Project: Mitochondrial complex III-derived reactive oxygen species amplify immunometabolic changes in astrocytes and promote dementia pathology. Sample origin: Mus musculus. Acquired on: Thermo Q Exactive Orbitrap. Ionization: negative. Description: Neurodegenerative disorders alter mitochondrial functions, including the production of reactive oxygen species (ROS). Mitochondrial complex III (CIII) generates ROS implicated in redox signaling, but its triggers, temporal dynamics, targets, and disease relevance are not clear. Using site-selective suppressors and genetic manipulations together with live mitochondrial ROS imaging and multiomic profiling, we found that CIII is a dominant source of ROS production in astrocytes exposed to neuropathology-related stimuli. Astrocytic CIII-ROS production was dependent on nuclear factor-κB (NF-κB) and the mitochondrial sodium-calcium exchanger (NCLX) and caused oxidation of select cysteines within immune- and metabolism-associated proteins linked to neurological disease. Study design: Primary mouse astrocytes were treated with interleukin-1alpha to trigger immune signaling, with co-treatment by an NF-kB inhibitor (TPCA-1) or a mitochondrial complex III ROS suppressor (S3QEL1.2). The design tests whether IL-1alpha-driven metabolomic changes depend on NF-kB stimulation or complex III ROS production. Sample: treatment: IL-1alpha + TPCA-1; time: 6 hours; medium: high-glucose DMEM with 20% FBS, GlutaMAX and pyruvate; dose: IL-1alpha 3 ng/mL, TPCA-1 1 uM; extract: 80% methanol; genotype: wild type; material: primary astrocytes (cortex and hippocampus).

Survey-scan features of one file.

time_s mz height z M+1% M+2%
758 397.889 2.1e5 - - -
758 316.868 1.5e5 - - -
758 416.850 1.4e5 - - -
758 137.986 1.2e5 - - -
758 162.020 9.8e4 - - -
758 232.902 8.2e4 - - -
758 154.087 8.2e4 - - -
758 166.051 7.5e4 - - -
758 240.080 3.9e4 - - -
758 293.056 3.6e4 - - -
758 391.904 3.4e4 - - -
758 308.057 3.3e4 - - -
759 75.009 3.7e5 - - -
759 135.045 3.3e5 - - -
759 176.952 8.0e4 - - -
759 127.003 6.7e4 - - -
759 97.976 3.0e4 - - -
760 496.862 2.4e5 - - -
760 99.020 2.1e5 - - -
760 126.031 1.3e5 - - -
760 215.033 9.9e4 - - -
760 495.866 9.8e4 - - -
760 478.921 8.0e4 - - -
760 98.949 7.6e4 - - -
760 192.023 7.3e4 - - -
760 298.855 6.6e4 - - -
760 127.051 6.5e4 - - -
760 184.061 6.5e4 - - -
760 554.779 6.3e4 - - -
760 335.879 5.8e4 - - -
760 314.880 3.1e4 - - -
761 534.804 1.9e5 - - -
761 127.040 1.1e5 - - -
761 136.040 9.2e4 - - -
761 257.176 8.4e4 - - -
761 198.959 7.2e4 - - -
761 262.093 6.5e4 - - -
761 97.029 6.1e4 - - -
761 123.902 6.0e4 - - -
761 182.046 5.2e4 - - -
761 154.975 3.3e4 - - -
761 142.025 3.1e4 - - -
762 387.092 2.4e5 - - -
762 194.901 1.4e5 - - -
762 279.566 1.2e5 - - -
762 123.056 1.0e5 - - -
762 454.976 8.6e4 - - -
762 86.025 8.4e4 - - -
762 618.785 8.0e4 - - -
762 215.019 7.7e4 - - -
762 240.979 6.0e4 - - -
762 157.050 5.6e4 - - -
762 518.844 4.2e4 - - -
762 163.021 3.2e4 - - -
762 439.096 2.7e4 - - -
764 514.823 2.2e5 - - -
764 436.827 1.6e5 - - -
764 172.025 1.5e5 - - -
764 90.028 7.9e4 - - -
764 339.036 6.9e4 - - -
764 101.061 6.3e4 - - -
764 133.052 5.4e4 - - -
764 99.045 5.1e4 - - -
764 149.024 5.0e4 - - -
764 294.871 4.8e4 - - -
764 654.761 4.1e4 - - -
764 158.922 3.8e4 - - -
764 117.075 2.5e4 - - -
765 560.139 2.0e5 - - -
765 153.030 1.3e5 - - -
765 102.056 8.7e4 - - -
765 171.030 8.1e4 - - -
765 145.008 7.4e4 - - -
765 94.990 6.1e4 - - -
765 271.105 5.6e4 - - -
765 186.040 3.9e4 - - -
766 242.991 3.5e5 - - -
766 197.895 2.8e5 1 15 -
766 193.953 2.1e5 - - -
766 207.015 1.0e5 - - -
766 115.015 1.0e5 - - -
766 432.856 8.6e4 - - -
766 95.025 8.6e4 - - -
766 322.114 6.2e4 - - -
766 358.002 5.3e4 - - -
766 526.832 4.4e4 - - -
766 134.025 4.2e4 - - -
766 130.014 4.0e4 - - -
766 180.030 3.5e4 - - -
767 261.001 2.3e5 - - -
767 154.014 1.1e5 - - -
767 117.056 8.2e4 - - -
767 138.031 6.8e4 - - -
767 716.760 4.5e4 - - -
767 420.091 4.5e4 - - -
767 202.932 3.3e4 - - -
769 135.945 2.9e5 - - -
769 241.059 2.8e5 - - -
769 166.993 2.1e5 - - -
769 95.976 1.3e5 - - -
769 157.014 1.1e5 - - -
769 139.017 9.9e4 - - -
769 112.004 9.4e4 - - -
769 94.972 6.1e4 - - -
769 129.030 5.8e4 - - -
769 254.991 5.3e4 - - -
769 139.051 4.6e4 - - -
769 227.201 4.5e4 - - -
769 162.031 3.8e4 - - -
769 119.025 3.8e4 - - -
769 113.061 3.5e4 - - -
769 212.075 3.0e4 - - -
770 134.017 3.2e5 - - -
770 210.007 1.2e5 - - -
770 198.893 7.1e4 - - -
770 145.020 6.6e4 - - -
770 123.028 6.1e4 - - -
770 180.066 5.7e4 - - -
770 166.018 5.6e4 - - -
770 612.800 5.5e4 - - -
770 644.907 4.8e4 - - -
770 804.787 4.7e4 - - -
770 157.025 4.6e4 - - -
770 177.078 4.5e4 - - -
770 139.999 4.2e4 - - -
770 131.091 3.9e4 - - -
770 336.876 3.8e4 - - -
770 163.040 3.7e4 - - -
770 170.082 3.1e4 - - -
770 171.006 2.9e4 - - -
771 103.004 1.2e5 - - -
771 268.988 1.0e5 - - -
771 135.031 7.1e4 - - -
771 159.066 7.0e4 - - -
771 151.051 6.8e4 - - -
771 171.102 6.3e4 - - -
771 130.039 5.7e4 - - -
771 164.035 5.1e4 - - -
771 179.046 4.9e4 - - -
771 143.054 4.7e4 - - -
771 163.015 4.5e4 - - -
771 730.756 4.4e4 - - -
771 227.015 4.2e4 - - -
771 116.972 3.7e4 - - -
771 96.982 3.4e4 - - -
771 200.056 3.1e4 - - -
772 178.884 2.2e5 - - -
772 137.940 1.2e5 - - -
772 143.108 9.1e4 - - -
772 480.982 6.9e4 - - -
772 187.097 6.0e4 - - -
772 242.080 5.2e4 - - -
772 316.909 4.8e4 - - -
772 100.040 4.7e4 - - -
772 174.041 3.9e4 - - -
772 216.013 2.9e4 - - -
772 110.036 2.8e4 - - -
772 236.056 2.8e4 - - -
774 116.072 3.6e5 - - -
774 608.837 1.5e5 - - -
774 538.818 6.1e4 - - -
774 806.753 4.0e4 - - -
774 155.071 3.7e4 - - -
774 92.025 2.9e4 - - -
775 111.020 2.6e5 - - -
775 387.010 2.1e5 - - -
775 706.813 1.1e5 - - -
775 632.781 9.7e4 - - -
775 307.080 6.6e4 - - -
775 414.857 6.5e4 - - -
775 728.792 5.4e4 - - -
775 172.062 3.5e4 - - -
775 112.052 2.9e4 - - -
775 139.040 2.6e4 - - -
776 510.861 3.3e5 - - -
776 126.020 1.4e5 - - -
776 414.885 4.5e4 - - -
776 95.014 2.7e4 - - -
777 156.912 1.3e5 - - -
777 428.855 1.0e5 - - -
777 305.032 7.2e4 - - -
777 171.066 5.6e4 - - -
777 188.056 4.2e4 - - -
777 150.056 3.8e4 - - -
777 114.028 3.7e4 - - -
777 484.986 2.7e4 - - -
779 133.007 2.2e5 - - -
779 125.035 1.0e5 - - -
779 532.842 9.9e4 - - -
779 630.818 9.0e4 - - -
779 330.879 8.7e4 - - -
779 425.080 6.4e4 - - -
779 127.004 5.8e4 - - -
779 158.910 4.9e4 - - -
779 135.971 4.7e4 - - -
779 152.046 3.8e4 - - -
779 121.041 3.6e4 - - -
779 165.030 3.6e4 - - -
779 176.035 3.6e4 - - -
779 106.041 2.8e4 - - -
